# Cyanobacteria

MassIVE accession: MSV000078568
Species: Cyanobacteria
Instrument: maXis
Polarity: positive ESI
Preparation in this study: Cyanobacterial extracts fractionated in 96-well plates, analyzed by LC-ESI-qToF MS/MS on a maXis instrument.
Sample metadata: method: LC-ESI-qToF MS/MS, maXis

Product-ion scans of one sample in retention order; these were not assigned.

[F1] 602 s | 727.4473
727.4560:1.00
725.5596:0.08
725.4838:0.14
725.4354:0.08
723.5093:0.12
704.4073:0.09
695.5795:0.10
693.5031:0.09
685.4296:0.12
657.3565:0.08
592.8049:0.08
565.3104:0.11
559.3090:0.08
552.9841:0.08
544.4690:0.08
510.2645:0.08
493.1386:0.09
473.1361:0.07
468.1163:0.07
467.5310:0.08
453.8826:0.07
453.8487:0.08
386.8591:0.08
357.1737:0.07
341.3090:0.09
321.8947:0.08
320.8603:0.09
316.0351:0.07
294.9400:0.09
288.9162:0.08
278.2054:0.10
277.2150:0.09
248.9855:0.11
226.9450:0.08
201.1231:0.08
171.0582:0.08

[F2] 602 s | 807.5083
805.5043:0.59
790.5157:0.27
789.5090:0.42
763.4844:0.30
761.4777:0.28
743.4743:0.23
721.4444:0.21
669.4149:0.21
640.4074:0.51
625.4108:0.20
625.3677:0.24
612.3972:0.23
611.3661:0.20
597.3576:0.21
593.3339:0.23
588.3311:0.28
583.3414:0.19
572.4819:0.20
569.3258:0.22
534.2664:0.21
498.3136:0.32
497.3064:1.00
485.2363:0.21
471.2120:0.34
470.3021:0.22
430.9144:0.19
429.1802:0.24
423.2946:0.24
387.1321:0.22
385.1837:0.48
377.2683:0.24
373.1093:0.41
317.1083:0.18
301.0899:0.55
226.9538:0.26
139.1480:0.18

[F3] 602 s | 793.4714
791.6290:0.15
791.5256:0.88
790.5016:0.16
789.5035:0.20
763.5001:0.23
762.4829:0.19
761.4835:1.00
745.4810:0.29
703.8857:0.14
663.3806:0.15
629.5026:0.14
563.3098:0.15
551.3112:0.13
533.2662:0.28
522.5967:0.17
518.2821:0.21
517.2753:0.29
515.3386:0.19
497.3215:0.18
491.1046:0.16
481.2209:0.17
469.2765:0.21
388.9170:0.15
388.8659:0.12
335.2568:0.14
333.2380:0.17
320.8702:0.19
313.2722:0.12
300.2365:0.13
257.2315:0.15
257.1837:0.21
226.9563:0.19
211.2084:0.23
197.9867:0.17
187.1508:0.15
109.0652:0.13

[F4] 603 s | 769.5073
767.4631:0.22
765.5077:0.24
731.5165:0.21
730.2471:0.20
702.9833:0.15
614.9437:0.15
605.4824:0.22
589.4932:0.24
588.4707:0.30
587.4673:0.28
520.3099:0.17
519.4388:0.15
498.8975:0.37
468.3665:0.40
467.3738:1.00
349.2419:0.24
341.2838:0.16
314.2842:0.24
313.2758:0.84
291.2379:0.14
283.1511:0.38
275.2006:0.16
250.1835:0.15
233.1588:0.17
229.1499:0.37
227.9476:0.16
226.9523:0.56
222.9110:0.15
211.2072:0.17
158.9632:0.16
156.1441:0.15
139.1058:0.16
132.8901:0.18
115.1124:0.21
105.0754:0.20
95.0903:0.14

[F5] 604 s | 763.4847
763.4957:1.00
761.4839:0.29
749.5067:0.12
744.6562:0.06
716.3126:0.05
700.8109:0.05
691.8068:0.05
676.2324:0.05
605.4708:0.12
588.4826:0.07
587.4672:0.13
567.3088:0.05
469.2727:0.16
467.3691:0.21
447.3027:0.06
422.8732:0.10
411.9145:0.05
401.2391:0.05
349.2356:0.07
348.2509:0.06
317.2390:0.06
317.2061:0.09
314.2767:0.13
313.2767:0.22
291.8865:0.06
285.2385:0.05
265.9713:0.05
243.0873:0.06
239.2344:0.06
229.1428:0.18
226.9563:0.11
215.1695:0.06
173.1334:0.07
158.9635:0.11
133.1079:0.06
111.1171:0.06

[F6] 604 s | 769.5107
769.5198:1.00
767.5339:0.28
766.5201:0.12
765.4605:0.13
751.5130:0.09
734.5054:0.10
734.3706:0.09
638.4366:0.10
589.5591:0.11
587.4630:0.15
566.8920:0.10
561.8626:0.09
537.9336:0.09
485.3740:0.09
469.3722:0.12
468.3746:0.12
467.4495:0.09
467.3790:0.32
430.9146:0.18
362.9288:0.09
343.1974:0.09
314.2823:0.15
313.2717:0.55
292.9174:0.09
286.1633:0.09
283.1522:0.21
265.9713:0.12
258.1927:0.09
239.2374:0.08
229.1896:0.09
226.9514:0.24
196.1793:0.10
165.0999:0.09
158.9597:0.08
149.1338:0.12
105.0774:0.09

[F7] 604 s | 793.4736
791.5319:0.69
790.5090:0.11
789.4891:0.10
763.4843:0.14
762.4849:0.23
761.4808:1.00
750.5315:0.08
712.5421:0.10
710.3735:0.09
668.3754:0.08
578.4597:0.08
577.4503:0.14
560.4299:0.17
538.9308:0.07
533.2657:0.10
519.2726:0.10
518.2847:0.09
517.2837:0.15
497.3093:0.31
479.3943:0.09
470.2887:0.08
467.2621:0.08
349.2347:0.07
317.2189:0.07
315.1855:0.10
289.1362:0.11
286.2425:0.07
285.2458:0.19
275.1931:0.07
271.1228:0.07
252.8733:0.08
226.9510:0.10
210.1385:0.07
185.0416:0.07
183.0308:0.09
161.1030:0.07

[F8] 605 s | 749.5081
741.6405:0.10
731.5397:0.07
712.3714:0.36
711.3842:0.58
710.3803:0.43
709.3800:1.00
662.4628:0.07
654.5745:0.07
654.3149:0.07
632.4782:0.07
617.9565:0.07
590.4843:0.15
589.4850:0.11
588.4737:0.10
477.2915:0.07
449.1646:0.08
431.7942:0.07
401.2311:0.07
349.2392:0.07
321.2419:0.07
314.2692:0.07
313.2813:0.13
305.1690:0.09
295.1862:0.08
285.2553:0.10
283.2091:0.09
279.1887:0.08
273.2400:0.08
259.2095:0.07
255.3043:0.07
231.2152:0.08
207.1382:0.10
189.1702:0.07
174.1349:0.07
171.1156:0.07
170.1104:0.07

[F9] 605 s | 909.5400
906.8280:0.07
906.5570:0.07
906.4745:0.07
905.5908:0.19
807.5095:0.10
800.9811:0.08
770.8953:0.10
770.8433:0.13
747.5067:0.27
726.5836:0.07
682.3330:0.12
681.3439:0.56
633.3382:0.08
632.3326:0.27
631.9926:0.07
631.3314:1.00
565.4658:0.10
564.4645:0.08
563.4651:0.09
546.4625:0.10
522.5986:0.17
469.2713:0.09
447.9095:0.07
430.9186:0.14
405.1397:0.09
366.1182:0.08
362.9414:0.12
347.0961:0.13
305.2070:0.07
301.0881:0.07
286.2454:0.11
265.9626:0.12
262.1431:0.11
226.9508:0.49
201.0469:0.09
161.1307:0.07

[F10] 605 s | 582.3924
580.6395:0.30
580.4100:0.65
580.3555:1.00
580.1902:0.53
579.9267:0.43
579.6632:0.49
579.3460:0.78
572.7619:0.54
571.9289:0.49
571.4060:0.42
562.4614:0.55
551.3384:0.60
337.2593:0.49
307.9453:0.47
305.0020:0.45
286.0622:0.42
283.2625:0.46
265.9646:0.46
264.2666:0.43
261.2290:0.49
254.2815:0.54
252.9665:0.46
249.9157:0.51
243.9410:0.42
229.1985:0.63
215.0556:0.52
209.0352:0.53
179.1377:0.46
176.9396:0.51
149.1313:0.52

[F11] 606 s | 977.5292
931.5318:0.06
926.0660:0.05
913.5902:0.05
912.5486:0.06
911.8318:0.04
911.5571:0.20
910.5618:0.48
910.3331:0.05
909.5521:1.00
848.2498:0.05
811.5061:0.05
792.5408:0.05
788.5626:0.05
782.4843:0.04
749.5067:0.05
731.4023:0.04
721.3747:0.05
714.6305:0.04
707.5369:0.06
702.8767:0.05
682.3651:0.09
634.8857:0.09
632.3361:0.09
631.3235:0.12
627.3395:0.04
562.3623:0.05
522.6018:0.07
472.9198:0.05
467.5353:0.06
462.1218:0.05
403.1542:0.05
397.9259:0.06
362.9291:0.15
226.9520:0.13
166.0522:0.06
113.0573:0.05

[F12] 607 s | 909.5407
909.5539:1.00
907.5324:0.01
907.0322:0.01
770.8562:0.01
748.5114:0.01
747.5043:0.02
682.3445:0.02
681.3446:0.06
634.3427:0.01
632.3359:0.03
631.3296:0.08
566.4932:0.01
564.4662:0.01
563.4766:0.01
546.4548:0.01
519.2922:0.01
494.5703:0.01
469.2753:0.01
430.9116:0.01
347.0963:0.01
335.2574:0.01
286.2455:0.01
285.2408:0.01
226.9518:0.01

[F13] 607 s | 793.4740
793.4856:1.00
791.5254:0.59
790.5114:0.03
761.4919:0.02
741.5853:0.02
660.5327:0.02
629.4816:0.03
544.2948:0.06
543.2930:0.17
535.2884:0.06
521.3257:0.03
499.3167:0.03
498.3078:0.04
497.3090:0.12
493.2607:0.03
492.2630:0.11
491.3909:0.02
491.2627:0.30
392.9285:0.02
359.2532:0.02
346.4112:0.02
317.2082:0.03
313.2729:0.05
308.2426:0.02
307.2255:0.05
301.0810:0.02
243.0842:0.03
215.1820:0.03
203.0547:0.02
173.1384:0.02
169.1016:0.02
145.0483:0.03
135.1147:0.03
105.0670:0.03
99.0417:0.02
97.0303:0.02

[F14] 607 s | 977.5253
932.5302:0.04
931.7047:0.03
931.5132:0.04
912.5658:0.05
911.5581:0.12
910.9421:0.03
910.5570:0.30
909.7877:0.03
909.6668:0.06
909.5506:1.00
808.5178:0.04
793.4695:0.03
770.8459:0.03
747.4773:0.03
681.3492:0.07
671.3663:0.04
649.2902:0.03
636.2357:0.04
631.3289:0.04
627.4536:0.03
567.8815:0.03
566.8971:0.04
498.9165:0.03
485.1296:0.03
461.1356:0.04
446.7888:0.03
430.3271:0.03
417.1273:0.03
411.8291:0.03
403.1259:0.03
387.0427:0.04
362.9190:0.03
317.2209:0.03
317.1819:0.03
237.0020:0.03
226.9497:0.07

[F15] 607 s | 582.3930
580.7219:0.44
580.5972:0.40
580.4297:0.58
580.3694:0.73
579.3490:0.78
579.3035:0.42
579.2460:0.43
551.8239:0.41
548.3520:0.48
544.3989:0.45
536.6185:0.49
535.0572:0.43
521.3348:0.64
514.1907:0.64
463.7653:0.62
447.9096:1.00
429.1804:0.40
420.4376:0.41
398.2550:0.55
380.9061:0.40
362.9247:0.51
353.2248:0.45
351.2383:0.55
336.9156:0.42
335.6641:0.69
301.7266:0.66
265.0663:0.58
236.1176:0.43
226.9528:0.86
149.1384:0.58
109.1024:0.69

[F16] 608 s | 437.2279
435.4727:0.81
435.2944:0.54
435.2048:0.47
391.3030:0.81
374.3449:0.51
371.1796:0.69
371.1527:0.54
320.8564:0.59
272.1061:0.59
259.0210:0.65
253.8848:0.72
223.0323:0.63
184.8879:1.00
149.0242:0.53
145.0986:0.69

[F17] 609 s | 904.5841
904.5736:0.19
902.5536:0.12
901.5659:0.17
854.7336:0.12
850.3475:0.14
808.4979:0.11
770.8478:0.12
748.4919:0.17
747.4951:0.24
726.5396:0.13
702.8646:0.21
682.3604:0.17
681.3386:0.34
634.8950:0.18
632.3404:0.23
631.3290:1.00
566.8961:0.11
564.4719:0.16
563.4651:0.43
560.3909:0.13
523.3534:0.11
496.3109:0.11
469.2798:0.21
464.2364:0.12
463.2680:0.15
434.3023:0.15
405.1274:0.12
362.9333:0.34
347.0889:0.19
336.2710:0.13
335.2531:0.50
285.2409:0.35
275.2328:0.11
226.9528:0.29
163.0556:0.13
158.9656:0.22

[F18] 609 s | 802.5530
800.4649:0.14
763.4953:0.16
762.4755:0.22
761.4802:1.00
721.4490:0.81
709.4534:0.33
682.4202:0.22
681.4167:0.79
679.4429:0.33
641.4282:0.25
639.4082:0.15
611.3734:0.13
605.4808:0.14
589.4781:0.50
579.3201:0.23
569.3231:0.31
551.2854:0.25
505.2378:0.13
497.3111:1.00
479.3729:0.51
429.1812:0.13
377.2597:0.19
371.1705:0.27
333.2433:0.15
315.1048:0.16
314.2728:0.17
313.2729:0.43
301.0892:0.16
287.1642:0.12
286.2368:0.13
285.2434:0.35
259.2046:0.18
243.0814:0.17
171.1178:0.13
149.1310:0.15
131.0839:0.14

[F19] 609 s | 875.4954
873.6313:0.05
833.2833:0.06
831.5038:0.06
830.5064:0.12
829.4998:0.20
810.5333:0.12
809.5258:0.24
808.5231:0.40
807.5233:1.00
789.5156:0.06
762.4877:0.05
761.4820:0.09
720.4754:0.06
681.4207:0.08
680.4907:0.05
635.3874:0.05
619.2931:0.06
579.3256:0.07
579.3066:0.06
574.2523:0.05
573.2643:0.08
552.2848:0.12
551.2770:0.18
538.3094:0.08
537.2961:0.05
515.3143:0.07
506.8984:0.05
498.2897:0.05
497.3014:0.08
425.1953:0.05
338.1769:0.05
337.1760:0.11
336.9263:0.05
299.0700:0.09
281.0541:0.08
259.0816:0.06

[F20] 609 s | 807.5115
790.5161:0.17
789.5123:0.27
763.4904:0.20
762.4865:0.45
761.4805:0.89
737.4372:0.10
722.4525:0.19
721.4500:0.37
720.4805:0.11
719.4710:0.13
709.4500:0.17
683.4241:0.16
682.4252:0.38
681.4197:1.00
679.4404:0.20
639.4080:0.11
580.3169:0.10
579.3161:0.45
569.3328:0.19
523.2831:0.14
499.3202:0.11
498.3108:0.21
497.3091:0.77
467.2650:0.10
313.2794:0.16
301.0896:0.12

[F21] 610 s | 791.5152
791.5269:1.00
789.5325:0.04
788.5367:0.12
787.5346:0.06
629.4758:0.03
611.4594:0.03
568.3326:0.01
537.2858:0.01
536.2930:0.03
535.2896:0.10
511.2403:0.01
499.3190:0.01
498.3128:0.05
497.3099:0.13
491.2650:0.03
433.0476:0.02
407.2594:0.01
405.3985:0.01
403.2421:0.02
391.2545:0.01
377.2611:0.01
351.2684:0.02
341.1399:0.01
317.8842:0.02
317.2081:0.02
316.1802:0.02
313.2746:0.07
275.2141:0.01
258.2501:0.01
252.1886:0.01
243.0845:0.02
213.2184:0.02
185.0409:0.01
159.1172:0.01
132.9888:0.01
109.1004:0.01

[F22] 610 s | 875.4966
872.5216:0.04
832.5166:0.03
831.5082:0.10
830.5079:0.17
829.5062:0.21
811.4904:0.05
809.5293:0.14
808.5269:0.45
807.5241:1.00
792.5345:0.04
762.4782:0.07
761.4746:0.09
721.4593:0.04
682.4328:0.04
681.4162:0.04
619.3021:0.05
579.3171:0.05
574.2684:0.03
573.2601:0.06
552.2865:0.12
551.2806:0.07
538.3130:0.03
537.3107:0.06
533.2458:0.03
520.3453:0.03
516.3184:0.04
497.3076:0.12
481.2507:0.04
469.9131:0.04
401.2494:0.04
371.1684:0.03
362.7833:0.03
338.2100:0.03
337.1771:0.04
299.0648:0.10
259.0822:0.07

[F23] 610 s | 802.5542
789.5117:0.23
762.4902:0.15
761.4810:1.00
737.4351:0.11
733.4799:0.11
721.4487:0.21
719.4711:0.13
681.4174:0.61
679.4348:0.12
642.4329:0.11
625.3950:0.10
623.4155:0.11
611.3781:0.11
605.4734:0.17
589.4795:0.10
588.4698:0.10
587.4613:0.12
580.3193:0.09
579.3131:0.43
569.3311:0.17
548.4384:0.09
523.2903:0.12
509.2313:0.11
497.3112:0.63
480.3773:0.26
479.3749:0.51
467.2560:0.13
465.2397:0.13
414.2637:0.14
410.4765:0.10
349.2392:0.09
333.2404:0.14
313.2739:0.23
294.2093:0.09
286.2473:0.11
285.2414:0.33

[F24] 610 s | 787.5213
785.5051:0.30
768.5880:0.13
768.5470:0.12
629.5075:0.13
623.4755:0.16
606.4775:0.21
605.4797:0.28
590.4831:0.15
589.4885:0.67
559.4376:0.53
536.2900:0.27
535.2889:0.70
499.9530:0.14
498.3107:0.47
497.3096:1.00
414.2695:0.13
378.2821:0.14
334.2552:0.13
333.2379:0.12
314.2834:0.14
313.2766:0.45
308.8957:0.12
307.2229:0.21
293.2102:0.26
285.2429:0.55
277.2140:0.12
275.1984:0.33
257.2460:0.18
243.0906:0.23
242.2008:0.13
241.1904:0.12
229.2166:0.14
211.2042:0.18
142.0876:0.13
135.1171:0.25
105.0692:0.14

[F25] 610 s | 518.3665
515.3890:0.12
515.3468:0.08
486.7879:0.07
475.3239:0.14
474.3274:0.35
473.3181:0.92
457.7907:0.09
418.2549:0.11
417.2594:0.36
395.0338:0.08
383.2204:0.07
371.1722:0.07
367.6541:0.07
363.1969:0.17
362.3135:0.09
362.1958:0.10
361.1946:1.00
360.2826:0.10
307.1218:0.07
306.1428:0.12
305.1323:0.34
270.3178:0.23
249.1080:0.08
249.0679:0.22
242.9197:0.07
236.9869:0.07
229.0992:0.07
225.8194:0.09
204.1309:0.07
195.0550:0.08
147.1166:0.07
137.9207:0.10
133.1056:0.08
131.0499:0.07
107.9666:0.07
90.9777:0.07

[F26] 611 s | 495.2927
495.2984:1.00
493.5521:0.03
493.3862:0.02
493.3331:0.05
492.8155:0.02
492.5488:0.06
492.2591:0.03
489.7901:0.02
479.3750:0.03
471.8207:0.02
465.5664:0.02
463.3795:0.03
463.2731:0.03
430.9255:0.02
428.8464:0.03
428.3233:0.02
415.2113:0.02
365.3263:0.03
336.1648:0.03
306.1389:0.03
304.7827:0.03
304.2341:0.02
302.8579:0.03
294.9396:0.03
271.3237:0.03
243.2854:0.03
242.2820:0.04
232.2779:0.03
226.9512:0.18
218.9799:0.02
187.9786:0.02
187.0740:0.04
158.9658:0.03
157.0475:0.02
135.0059:0.03
133.0824:0.02

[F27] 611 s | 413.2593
411.4815:0.32
411.2315:0.41
410.4624:1.00
405.2417:0.70
382.2118:0.42
380.2538:0.52
371.4017:0.60
371.2215:0.41
364.2053:0.53
361.2307:0.41
352.2232:0.50
349.2386:0.61
311.1022:0.42
301.1372:0.71
285.0632:0.43
279.2746:0.59
276.2042:0.54
275.1207:0.64
245.0624:0.76
239.2339:0.43
233.0336:0.47
232.9971:0.59
219.1389:0.47
207.1378:0.42
205.0811:0.49
190.0246:0.49
181.0520:0.39
171.0007:0.66
170.9565:0.50
145.0506:0.44
143.0019:0.54

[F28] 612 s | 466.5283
466.5340:1.00
464.2994:0.05
464.2533:0.05
463.7733:0.10
463.2972:0.10
463.2623:0.09
449.7627:0.05
431.9918:0.06
431.2684:0.06
422.2629:0.08
422.2098:0.05
362.9154:0.05
278.2183:0.06
265.9594:0.05
230.1541:0.05
228.2354:0.05
214.2507:0.05
213.1774:0.05

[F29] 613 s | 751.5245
751.5264:0.07
749.4972:0.06
734.5116:0.05
733.5246:0.06
715.5125:0.06
713.3822:0.06
712.3781:0.18
711.3763:0.40
710.3828:0.32
709.3803:0.68
679.4725:0.07
655.4812:0.08
643.4938:0.06
625.4752:0.05
611.2264:0.06
591.4894:0.11
590.4855:0.32
589.4841:1.00
573.4861:0.05
553.4036:0.05
413.2654:0.13
367.2338:0.07
334.2466:0.05
333.2430:0.17
314.2750:0.13
313.2723:0.33
291.2196:0.05
259.2036:0.43
241.1958:0.09
231.2083:0.10
175.1462:0.07
171.1150:0.09
163.1113:0.05
161.1282:0.07
147.1151:0.08
105.0691:0.05

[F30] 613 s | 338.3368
338.3411:1.00
336.3089:0.03
323.1693:0.03
322.3262:0.07
321.3150:0.27
304.3080:0.08
303.3048:0.17
302.2180:0.04
297.3358:0.04
270.2740:0.03
226.2104:0.05
219.2093:0.03
213.2236:0.04
207.2205:0.03
195.1767:0.06
184.1693:0.05
181.1606:0.06
177.1614:0.03
170.1555:0.04
163.1476:0.07
156.1394:0.03
153.1228:0.03
149.1315:0.03
137.0268:0.03
135.1177:0.05
128.1053:0.04
125.1285:0.06
125.0929:0.04
121.0986:0.04
114.0926:0.04
111.1161:0.06
109.0982:0.06
107.0873:0.03
100.0757:0.03
95.0859:0.04
93.0923:0.03

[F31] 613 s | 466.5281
466.5330:1.00
464.3143:0.05
464.2781:0.07
463.7800:0.11
463.2881:0.05
455.0901:0.05
441.2784:0.04
425.2768:0.05
381.1500:0.05
332.8189:0.05
329.0185:0.06
242.2842:0.06
226.9488:0.05
215.2534:0.06
214.2121:0.05
183.0328:0.07
158.9630:0.06
129.9925:0.07

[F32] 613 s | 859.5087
857.5377:0.09
855.6011:0.06
814.5175:0.08
813.5738:0.06
813.5077:0.18
794.5367:0.16
793.5291:0.25
792.5308:0.69
791.5227:1.00
789.9856:0.06
789.4935:0.08
721.4420:0.09
714.8517:0.06
583.8942:0.06
566.8945:0.06
535.2825:0.11
525.3908:0.07
522.5969:0.11
511.3692:0.07
508.4219:0.06
498.3094:0.06
497.3066:0.18
466.5277:0.09
437.2298:0.06
430.9024:0.07
388.0406:0.06
381.3092:0.06
373.1094:0.06
364.2426:0.06
339.1816:0.06
317.2070:0.11
303.2731:0.06
294.2391:0.06
260.2002:0.07
259.0865:0.08
226.9466:0.13

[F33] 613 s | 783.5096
765.5153:0.32
752.8691:0.30
611.3759:0.51
590.4781:0.27
589.8227:0.26
589.4793:1.00
541.3075:0.39
529.3278:0.34
527.2881:0.27
508.5789:0.27
470.2831:0.48
457.2047:0.30
451.3740:0.94
416.1595:0.29
413.2507:0.26
390.2111:0.26
385.1853:0.77
375.1130:0.26
374.1144:0.44
359.1721:0.26
333.2484:0.44
331.2780:0.28
329.1304:0.26
316.3349:0.26
313.2752:0.76
306.8908:0.26
285.2375:0.33
271.0530:0.25
265.1403:0.27
243.9403:0.53
185.0392:0.76
169.1064:0.27
162.0458:0.34
158.9624:0.44
147.1208:0.28
105.1076:0.26

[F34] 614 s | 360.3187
358.3657:0.20
317.1707:0.19
305.1575:0.20
282.7864:0.20
248.7494:0.21
227.9616:0.29
226.9507:1.00
158.9642:0.50

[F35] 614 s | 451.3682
451.3740:1.00
449.3275:0.06
449.2938:0.05
449.2099:0.05
448.7581:0.06
448.2680:0.06
413.2643:0.09
385.2286:0.04
383.1570:0.06
361.2112:0.07
303.1692:0.06
293.1753:0.06
287.0685:0.05

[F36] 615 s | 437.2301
437.2363:1.00
434.2833:0.05
434.1976:0.08
394.2856:0.07
371.1673:0.04
367.2030:0.06
364.6947:0.06
361.3209:0.13
360.3246:0.12
354.1034:0.06
344.0409:0.06
320.8634:0.08
313.2743:0.08
278.2179:0.06
184.8885:0.08
179.0414:0.08
155.9894:0.07
109.1024:0.06

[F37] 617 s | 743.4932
727.5039:0.53
722.9471:0.55
719.4793:0.48
715.8388:0.52
712.4678:0.49
709.3485:0.48
688.4720:0.53
686.5209:0.56
676.4188:0.49
675.5186:0.55
608.8010:0.53
578.2609:0.53
577.2565:0.53
558.2606:0.49
469.2968:0.53
467.5399:0.53
433.2590:0.48
423.2374:0.47
403.2224:0.56
379.8046:0.54
351.2649:0.51
335.8506:0.47
321.1563:0.51
320.8620:0.53
313.2754:0.54
311.2888:0.48
289.0855:0.54
279.2386:0.57
226.9555:0.55
213.1082:0.51
200.9511:0.49
179.1458:0.61
158.9634:1.00
135.0039:0.48
129.0668:0.47
105.0692:0.56

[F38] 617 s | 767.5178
767.5231:0.72
764.4902:0.36
763.5062:0.18
721.5017:0.19
716.0891:0.15
702.5291:0.16
686.5418:0.15
606.4664:0.15
603.4666:0.19
588.4649:0.15
566.8851:0.19
519.2887:0.17
498.8933:0.27
491.8893:0.17
491.2732:0.17
478.5225:0.15
474.9472:0.22
469.2822:0.34
468.8918:0.19
459.1542:0.16
430.9125:0.22
362.9222:0.22
346.8451:0.15
315.1623:0.15
314.9857:0.19
314.2949:0.15
275.2103:0.18
274.1823:0.15
242.9198:0.15
226.9503:1.00
201.0752:0.20
189.1264:0.17
185.0525:0.16
166.0267:0.15
165.0923:0.16
158.9632:0.22

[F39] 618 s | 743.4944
741.4229:0.43
738.1218:0.45
723.4982:0.43
711.6923:0.44
709.3544:0.43
686.5148:0.44
677.8261:0.51
580.4734:0.43
561.4499:0.73
546.3781:0.54
542.9469:0.48
513.8931:0.49
473.8978:0.45
469.9430:0.56
469.9100:0.61
458.5271:0.46
456.8500:0.46
406.8216:0.44
401.9683:0.71
378.1735:0.47
362.9503:0.54
351.2487:0.73
332.9140:0.48
294.9467:0.49
285.2391:0.72
280.1766:0.49
269.9640:0.50
268.8993:0.41
265.9733:1.00
226.9519:0.56
200.9525:0.77
174.9337:0.44
162.0867:0.41
158.9583:0.41
151.1131:0.45
150.1315:0.45

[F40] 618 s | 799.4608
795.6793:0.06
788.0201:0.06
765.4976:0.11
764.4992:0.47
763.5943:0.07
763.4921:1.00
763.1866:0.06
757.5840:0.05
750.5633:0.05
745.4841:0.07
728.8857:0.06
713.5188:0.05
586.4657:0.05
575.0971:0.05
563.4495:0.05
547.3601:0.05
536.2860:0.06
535.2825:0.05
523.6088:0.10
519.3606:0.05
492.8953:0.05
470.2751:0.08
469.2816:0.10
462.2626:0.05
458.1906:0.05
441.1461:0.07
388.8533:0.05
362.9384:0.07
352.8922:0.06
320.8850:0.06
285.2348:0.05
252.8881:0.05
201.0834:0.07
195.1187:0.06
136.1133:0.05
133.0917:0.07
